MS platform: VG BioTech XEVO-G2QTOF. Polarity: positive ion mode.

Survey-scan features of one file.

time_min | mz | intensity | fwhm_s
6.49 | 467.227 | 2.0e2 | 6
6.49 | 90.505 | 1.9e2 | 8
6.52 | 311.204 | 6.0e2 | 7
6.52 | 527.238 | 4.8e2 | 5
6.52 | 295.224 | 2.6e2 | 7
6.52 | 533.317 | 1.7e2 | 6
6.52 | 135.116 | 1.7e2 | 8
6.52 | 181.117 | 1.6e2 | 5
6.52 | 608.290 | 1.6e2 | 4
6.52 | 121.064 | 1.6e2 | 6
6.52 | 139.112 | 1.4e2 | 9
6.52 | 533.278 | 1.4e2 | 7
6.52 | 91.502 | 1.4e2 | 6
6.53 | 534.343 | 7.5e2 | 5
6.53 | 436.268 | 3.2e2 | 6
6.53 | 691.356 | 2.7e2 | 4
6.53 | 488.276 | 2.3e2 | 4
6.54 | 277.214 | 6.0e2 | 5
6.54 | 265.157 | 5.2e2 | 6
6.54 | 171.101 | 4.9e2 | 3
6.54 | 143.070 | 2.9e2 | 3
6.54 | 553.293 | 2.2e2 | 6
6.54 | 142.123 | 1.3e2 | 6
6.54 | 314.133 | 1.2e2 | 5
6.55 | 407.290 | 6.1e2 | 5
6.55 | 525.269 | 5.0e2 | 6
6.55 | 285.186 | 2.5e2 | 3
6.55 | 489.285 | 2.5e2 | 4
6.55 | 516.327 | 1.9e2 | 3
6.55 | 451.262 | 1.7e2 | 6
6.56 | 294.194 | 2.6e2 | 6
6.56 | 186.956 | 2.1e2 | 3
6.56 | 504.304 | 2.1e2 | 5
6.56 | 689.386 | 1.7e2 | 6
6.56 | 487.261 | 4.2e2 | 3
6.56 | 467.242 | 2.9e2 | 5
6.56 | 523.209 | 1.3e2 | 2
6.57 | 203.178 | 5.4e2 | 4
6.57 | 488.300 | 4.0e2 | 3
6.57 | 561.247 | 2.2e2 | 2
6.57 | 284.168 | 1.2e2 | 4
6.58 | 407.296 | 5.0e2 | 3
6.58 | 509.232 | 2.7e2 | 4
6.58 | 449.233 | 2.5e2 | 2
6.58 | 177.051 | 1.8e2 | 4
6.58 | 505.294 | 1.8e2 | 7
6.58 | 869.462 | 1.5e2 | 3
6.58 | 504.267 | 1.4e2 | 2
6.58 | 201.164 | 3.2e2 | 3
6.58 | 661.253 | 2.9e2 | 2
6.58 | 147.930 | 1.4e2 | 3
6.58 | 143.038 | 1.3e2 | 7
6.59 | 707.360 | 2.6e2 | 3
6.59 | 505.280 | 2.3e2 | 7
6.59 | 185.154 | 1.4e2 | 3
6.59 | 608.308 | 1.4e2 | 1
6.59 | 433.235 | 6.3e2 | 2
6.59 | 525.215 | 2.8e2 | 8
6.59 | 532.315 | 2.6e2 | 2
6.59 | 415.228 | 2.0e2 | 3
6.59 | 183.139 | 1.5e2 | 1
6.59 | 485.251 | 1.5e2 | 1
6.59 | 523.190 | 1.5e2 | 3
6.59 | 223.167 | 1.5e2 | 2
6.59 | 608.272 | 1.4e2 | 3
6.59 | 158.002 | 5.5e2 | 21
6.59 | 217.195 | 2.6e2 | 1
6.59 | 295.228 | 2.2e2 | 1
6.59 | 707.379 | 1.5e2 | 4
6.59 | 149.135 | 1.4e2 | 3
6.59 | 133.104 | 1.2e2 | 3
6.60 | 442.308 | 1.7e2 | 3
6.60 | 149.129 | 1.7e2 | 2
6.60 | 533.216 | 1.4e2 | 1
6.60 | 158.960 | 6.4e2 | 10
6.60 | 130.008 | 3.3e2 | 4
6.60 | 293.211 | 2.5e2 | 4
6.60 | 454.276 | 2.4e2 | 2
6.60 | 455.282 | 2.0e2 | 10
6.60 | 608.296 | 1.6e2 | 2
6.60 | 224.167 | 1.5e2 | 2
6.60 | 434.248 | 1.5e2 | 2
6.60 | 593.279 | 1.5e2 | 3
6.60 | 112.518 | 1.5e2 | 2
6.61 | 423.293 | 2.8e2 | 4
6.61 | 121.099 | 1.3e2 | 4
6.61 | 487.267 | 2.3e2 | 1
6.61 | 567.223 | 1.6e2 | 1
6.61 | 309.202 | 1.3e2 | 2
6.61 | 237.179 | 1.8e2 | 2
6.61 | 339.109 | 1.7e2 | 2
6.62 | 169.976 | 1.8e2 | 3
6.62 | 535.292 | 1.7e2 | 1
6.62 | 503.264 | 1.6e2 | 3
6.62 | 433.237 | 4.6e2 | 5
6.62 | 109.101 | 2.0e2 | 5
6.62 | 588.322 | 1.8e2 | 2
6.62 | 447.210 | 1.7e2 | 3
6.62 | 506.305 | 1.3e2 | 6
6.62 | 94.045 | 1.7e2 | 2
6.62 | 509.239 | 1.7e2 | 3
6.62 | 530.313 | 1.6e2 | 4
6.62 | 270.227 | 1.3e2 | 1
6.63 | 470.261 | 3.3e2 | 2
6.63 | 454.257 | 2.7e2 | 5
6.63 | 417.245 | 2.4e2 | 2
6.63 | 153.126 | 2.4e2 | 2
6.63 | 130.964 | 1.8e2 | 1
6.63 | 209.156 | 1.6e2 | 2
6.63 | 159.118 | 1.5e2 | 1
6.63 | 423.252 | 1.3e2 | 3
6.63 | 609.264 | 5.0e2 | 4
6.63 | 493.182 | 4.4e2 | 1
6.63 | 527.188 | 3.8e2 | 3
6.63 | 110.019 | 3.6e2 | 2
6.63 | 483.277 | 1.7e2 | 2
6.63 | 465.225 | 4.3e2 | 3
6.63 | 407.291 | 4.0e2 | 4
6.63 | 365.140 | 2.7e2 | 3
6.63 | 201.166 | 2.4e2 | 4
6.63 | 147.931 | 1.6e2 | 2
6.63 | 111.521 | 1.5e2 | 19
6.64 | 263.139 | 1.7e2 | 1
6.64 | 143.039 | 1.4e2 | 1
6.64 | 267.177 | 4.4e2 | 4
6.64 | 436.253 | 3.7e2 | 4
6.64 | 171.103 | 2.3e2 | 1
6.64 | 534.337 | 2.2e2 | 4
6.64 | 493.194 | 2.2e2 | 4
6.64 | 133.099 | 2.1e2 | 8
6.64 | 514.307 | 2.1e2 | 2
6.64 | 553.236 | 1.5e2 | 2
6.64 | 130.967 | 1.5e2 | 25
6.64 | 153.132 | 1.4e2 | 3
6.64 | 215.178 | 1.3e2 | 6
6.64 | 507.209 | 3.3e2 | 4
6.64 | 534.229 | 2.7e2 | 2
6.64 | 488.297 | 1.9e2 | 4
6.64 | 425.298 | 1.8e2 | 1
6.64 | 135.117 | 1.5e2 | 4
6.64 | 553.244 | 1.4e2 | 5
6.64 | 145.101 | 1.2e2 | 6
6.65 | 485.257 | 1.4e2 | 5
6.65 | 285.219 | 1.3e2 | 4
6.65 | 293.189 | 6.6e2 | 3
6.65 | 533.219 | 6.5e2 | 6
6.65 | 149.131 | 1.6e2 | 7
6.65 | 109.028 | 1.3e2 | 3
6.66 | 381.138 | 2.8e2 | 3
6.66 | 527.239 | 2.5e2 | 6
6.66 | 285.185 | 2.1e2 | 6
6.66 | 171.098 | 1.9e2 | 3
6.66 | 608.279 | 1.7e2 | 3
6.69 | 269.227 | 3.2e2 | 6
6.69 | 271.243 | 2.5e2 | 7
6.69 | 301.219 | 1.6e2 | 6
6.69 | 203.177 | 4.5e2 | 9
6.69 | 609.271 | 4.0e2 | 5
6.69 | 175.146 | 1.9e2 | 5
6.69 | 518.316 | 1.9e2 | 3
6.69 | 705.346 | 1.4e2 | 3
6.69 | 583.226 | 1.2e2 | 6
6.70 | 439.291 | 7.0e2 | 4
6.70 | 437.263 | 2.7e2 | 5
6.70 | 610.265 | 1.7e2 | 5
6.71 | 255.207 | 3.8e2 | 4
6.71 | 112.020 | 2.8e2 | 3
6.71 | 249.185 | 2.5e2 | 3
6.71 | 533.336 | 2.4e2 | 3
6.71 | 406.287 | 2.3e2 | 3
6.71 | 406.272 | 1.3e2 | 4
6.71 | 616.374 | 1.2e2 | 5
6.72 | 766.412 | 8.0e2 | 3
6.72 | 690.365 | 7.5e2 | 5
6.72 | 532.326 | 7.3e2 | 3
6.72 | 488.269 | 3.2e2 | 4
6.72 | 184.983 | 2.2e2 | 13
6.72 | 303.232 | 2.1e2 | 5
6.72 | 441.286 | 2.0e2 | 6
6.72 | 449.223 | 1.4e2 | 3
6.72 | 530.300 | 1.3e2 | 8
6.73 | 442.300 | 1.9e2 | 4
6.74 | 573.383 | 2.4e2 | 2
6.74 | 153.127 | 2.3e2 | 4
6.74 | 209.152 | 1.5e2 | 7
6.75 | 395.324 | 1.9e2 | 2
6.75 | 271.235 | 1.3e2 | 10
6.76 | 102.012 | 1.3e2 | 14
6.76 | 293.208 | 2.5e2 | 8
6.77 | 509.236 | 4.1e2 | 7
6.77 | 127.038 | 4.1e2 | 7
6.77 | 177.054 | 1.6e2 | 6
6.78 | 231.049 | 7.0e2 | 7
6.78 | 203.179 | 6.5e2 | 5
6.78 | 1006.538 | 5.9e2 | 5
6.78 | 509.227 | 4.2e2 | 8
6.78 | 290.088 | 4.1e2 | 4
6.78 | 105.018 | 2.9e2 | 6
6.78 | 527.213 | 2.3e2 | 14
6.78 | 291.599 | 2.1e2 | 6
